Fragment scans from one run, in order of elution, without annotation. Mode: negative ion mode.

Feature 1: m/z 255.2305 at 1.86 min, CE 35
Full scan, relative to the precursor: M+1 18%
large, 50-100%	255.230
small, 0-15%	255.175

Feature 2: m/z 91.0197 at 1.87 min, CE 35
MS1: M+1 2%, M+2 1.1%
large, 50-100%	74.989
medium, 15-50%	91.020
small, 0-15%	75.988 75.960 59.965

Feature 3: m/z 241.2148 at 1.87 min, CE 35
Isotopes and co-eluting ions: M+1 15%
large, 50-100%	241.215
small, 0-15%	226.022 225.023 224.026 183.999 149.058 115.074 93.016 79.955

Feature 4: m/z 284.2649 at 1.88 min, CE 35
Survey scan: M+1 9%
large, 50-100%	284.265 283.262
small, 0-15%	283.327 283.197

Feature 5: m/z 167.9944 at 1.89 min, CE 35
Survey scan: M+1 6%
large, 50-100%	68.994
small, 0-15%	69.997

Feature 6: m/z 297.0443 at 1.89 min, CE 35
large, 50-100%	297.044 264.982 149.007
medium, 15-50%	281.013
small, 0-15%	282.992 282.014 280.983 279.230 275.021 265.982 255.230 253.251 223.026 197.026 184.017 183.010 150.007 138.971 129.157 96.958 92.999 89.040 74.988

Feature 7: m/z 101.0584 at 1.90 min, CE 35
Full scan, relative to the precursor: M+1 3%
large, 50-100%	101.058
medium, 15-50%	56.994
small, 0-15%	63.912 60.991

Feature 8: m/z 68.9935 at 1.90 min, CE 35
large, 50-100%	68.994
small, 0-15%	68.012

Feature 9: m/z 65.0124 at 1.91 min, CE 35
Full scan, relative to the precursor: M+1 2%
large, 50-100%	65.012
small, 0-15%	64.005 63.991

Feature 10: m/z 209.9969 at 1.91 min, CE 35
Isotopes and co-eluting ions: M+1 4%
large, 50-100%	68.994
medium, 15-50%	166.992 166.052
small, 0-15%	137.106 63.894

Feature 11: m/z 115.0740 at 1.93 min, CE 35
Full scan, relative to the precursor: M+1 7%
large, 50-100%	115.074
medium, 15-50%	83.012 71.012
small, 0-15%	84.015 56.062 52.925

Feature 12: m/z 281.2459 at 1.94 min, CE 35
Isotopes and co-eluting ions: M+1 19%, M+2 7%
large, 50-100%	281.246
small, 0-15%	281.182 280.234

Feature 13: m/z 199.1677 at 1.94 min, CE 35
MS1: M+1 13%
large, 50-100%	199.168

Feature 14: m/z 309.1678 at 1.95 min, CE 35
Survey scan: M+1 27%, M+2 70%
large, 50-100%	309.171 209.152 99.006
medium, 15-50%	265.178 221.189 208.108 152.082 151.074 96.958
small, 0-15%	293.112 291.158 252.097 247.167 210.156 207.138 190.098 184.071 180.077 167.105 162.102 153.090 152.993 151.038 117.017 95.012 78.957 73.027 55.017

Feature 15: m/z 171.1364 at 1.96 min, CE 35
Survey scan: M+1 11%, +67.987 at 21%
large, 50-100%	171.136
small, 0-15%	127.074 96.958

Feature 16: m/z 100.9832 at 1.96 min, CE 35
large, 50-100%	56.994
medium, 15-50%	60.991

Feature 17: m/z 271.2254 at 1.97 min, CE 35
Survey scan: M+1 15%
large, 50-100%	271.225 225.220
small, 0-15%	269.209 253.215 226.223 223.205 141.053 97.063 88.038 72.991 62.962 59.012

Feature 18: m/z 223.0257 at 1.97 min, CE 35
large, 50-100%	223.026
small, 0-15%	206.994 179.142 149.007 92.999 74.988

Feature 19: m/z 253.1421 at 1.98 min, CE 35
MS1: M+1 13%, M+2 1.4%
large, 50-100%	209.152
small, 0-15%	253.142 221.047 210.156 183.173 166.052

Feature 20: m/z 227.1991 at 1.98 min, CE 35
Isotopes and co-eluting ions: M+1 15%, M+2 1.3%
large, 50-100%	227.199
small, 0-15%	227.163

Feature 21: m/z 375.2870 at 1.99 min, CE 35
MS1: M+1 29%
large, 50-100%	375.287
small, 0-15%	228.170 130.085 116.069 115.085

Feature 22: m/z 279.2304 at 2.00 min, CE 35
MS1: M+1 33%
large, 50-100%	279.230
small, 0-15%	233.152 225.161 221.152 178.097 71.012 59.012

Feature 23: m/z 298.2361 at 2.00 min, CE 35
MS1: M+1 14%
large, 50-100%	255.230 149.007
medium, 15-50%	282.014 266.981 265.982 253.251 151.003 150.007
small, 0-15%	284.988 283.994 283.017 281.245 279.228 264.982 256.234 255.203 205.157 195.909 183.009 99.007 96.957 88.038 79.955 78.956 74.988 64.035 62.962 59.012

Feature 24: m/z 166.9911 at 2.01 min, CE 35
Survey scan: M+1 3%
large, 50-100%	68.994
small, 0-15%	166.991

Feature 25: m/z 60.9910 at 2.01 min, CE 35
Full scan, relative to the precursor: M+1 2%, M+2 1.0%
large, 50-100%	60.991
small, 0-15%	59.983

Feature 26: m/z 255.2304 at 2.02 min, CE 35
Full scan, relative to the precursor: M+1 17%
large, 50-100%	255.230

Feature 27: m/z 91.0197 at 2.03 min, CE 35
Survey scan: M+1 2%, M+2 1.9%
large, 50-100%	74.989
medium, 15-50%	91.020
small, 0-15%	76.968 75.988 75.960 59.965

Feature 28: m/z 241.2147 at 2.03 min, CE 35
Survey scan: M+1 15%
large, 50-100%	241.215 225.023
small, 0-15%	226.023 224.026 223.026 183.999 93.016 92.999 91.020 74.989

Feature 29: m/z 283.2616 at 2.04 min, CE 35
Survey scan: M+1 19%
large, 50-100%	283.262
small, 0-15%	282.249

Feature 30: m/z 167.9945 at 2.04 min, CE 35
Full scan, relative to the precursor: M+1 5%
large, 50-100%	68.994
small, 0-15%	151.003 69.997

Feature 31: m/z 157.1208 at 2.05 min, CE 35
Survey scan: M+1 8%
large, 50-100%	157.121
small, 0-15%	97.064

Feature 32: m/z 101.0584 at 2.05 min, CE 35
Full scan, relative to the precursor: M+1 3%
large, 50-100%	101.058
medium, 15-50%	56.994
small, 0-15%	93.891 60.991

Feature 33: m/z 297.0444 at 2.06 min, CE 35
large, 50-100%	297.044 264.982 149.007
medium, 15-50%	281.013
small, 0-15%	283.993 282.992 282.013 279.229 265.982 255.229 223.026 183.009 150.006 92.999 89.040 74.989 59.012

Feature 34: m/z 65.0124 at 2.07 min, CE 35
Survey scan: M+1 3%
large, 50-100%	65.012
small, 0-15%	64.005 63.991

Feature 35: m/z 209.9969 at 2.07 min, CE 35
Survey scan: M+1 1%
large, 50-100%	167.142
medium, 15-50%	166.991 154.061 68.993
small, 0-15%	167.106 166.053 111.079 109.064 104.993 99.914

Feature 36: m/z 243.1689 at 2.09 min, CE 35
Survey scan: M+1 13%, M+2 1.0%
large, 50-100%	243.169 199.179 130.085
medium, 15-50%	129.101
small, 0-15%	227.022 226.151 226.117 226.025 225.146 200.183 183.111 182.151 182.128 181.157 141.101 131.088 127.049 116.069 114.090 114.017 113.033 113.022 112.074 98.022 96.007 82.064 70.027 58.028

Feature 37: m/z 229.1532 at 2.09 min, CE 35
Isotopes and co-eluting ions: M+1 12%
large, 50-100%	229.153 185.163
medium, 15-50%	116.069
small, 0-15%	186.167 185.054 184.115 168.137 141.064 131.088 130.085 129.101 128.033 127.085 117.072 115.085 114.053 113.033 112.074 100.074 98.022 88.038 82.064 82.027

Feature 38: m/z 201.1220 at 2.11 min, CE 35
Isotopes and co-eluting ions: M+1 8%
large, 50-100%	201.122 88.038
medium, 15-50%	157.132 130.085
small, 0-15%	179.057 158.136 158.080 140.106 140.069 139.110 129.101 128.033 125.893 118.048 102.053 89.041 87.054 84.043 82.064 73.027 72.043 59.012

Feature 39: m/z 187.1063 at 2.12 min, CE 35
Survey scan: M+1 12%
large, 50-100%	187.107 143.116
medium, 15-50%	130.085 125.095
small, 0-15%	170.081 170.044 155.069 146.080 144.120 144.101 144.064 143.070 142.085 131.088 128.033 126.090 116.069 114.090 102.054 100.074 88.038 87.054 85.038 74.023 73.038 59.012 58.028

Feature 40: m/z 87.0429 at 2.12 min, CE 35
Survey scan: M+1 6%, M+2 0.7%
large, 50-100%	87.043

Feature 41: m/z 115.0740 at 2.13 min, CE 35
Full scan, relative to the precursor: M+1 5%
large, 50-100%	115.074
medium, 15-50%	83.012
small, 0-15%	84.015 75.090 74.005 71.048 71.012 59.012

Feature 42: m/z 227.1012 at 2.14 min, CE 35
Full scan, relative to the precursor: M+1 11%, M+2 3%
large, 50-100%	227.102 183.111
medium, 15-50%	139.110 127.085 82.028
small, 0-15%	213.123 184.115 183.147 181.132 167.080 155.117 155.080 154.073 140.114 140.105 130.085 128.033 127.048 116.069 114.054 112.074 112.038 98.022 84.043 82.063 78.956 70.027 58.027

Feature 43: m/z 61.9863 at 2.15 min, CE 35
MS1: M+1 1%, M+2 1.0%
large, 50-100%	61.986 60.991

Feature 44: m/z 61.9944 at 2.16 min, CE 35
large, 50-100%	61.986 60.991

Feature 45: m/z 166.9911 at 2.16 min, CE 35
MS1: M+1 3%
large, 50-100%	68.994
small, 0-15%	166.991 151.005 69.997

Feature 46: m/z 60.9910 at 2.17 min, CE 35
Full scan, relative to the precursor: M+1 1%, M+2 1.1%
large, 50-100%	60.991

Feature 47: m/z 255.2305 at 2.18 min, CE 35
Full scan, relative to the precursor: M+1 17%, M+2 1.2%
large, 50-100%	255.230
small, 0-15%	238.154

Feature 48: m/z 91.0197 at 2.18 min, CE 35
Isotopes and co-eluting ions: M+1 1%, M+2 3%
large, 50-100%	74.989
medium, 15-50%	91.020
small, 0-15%	75.988 75.960 59.965

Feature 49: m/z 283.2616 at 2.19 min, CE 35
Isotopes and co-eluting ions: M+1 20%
large, 50-100%	283.262
small, 0-15%	283.197

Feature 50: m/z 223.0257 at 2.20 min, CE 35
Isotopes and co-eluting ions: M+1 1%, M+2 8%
large, 50-100%	223.026
small, 0-15%	206.995 149.007 92.999 74.988

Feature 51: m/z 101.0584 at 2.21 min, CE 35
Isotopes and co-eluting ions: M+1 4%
large, 50-100%	101.058
small, 0-15%	60.991 56.994

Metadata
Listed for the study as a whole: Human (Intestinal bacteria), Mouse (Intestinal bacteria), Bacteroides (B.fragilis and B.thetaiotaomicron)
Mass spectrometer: Thermo Q-Exactive HF
Method: HILIC-HRMS
Treatment: 13C-labelled inulin tracer
Time: 24 h
Material: microbial cells
Project: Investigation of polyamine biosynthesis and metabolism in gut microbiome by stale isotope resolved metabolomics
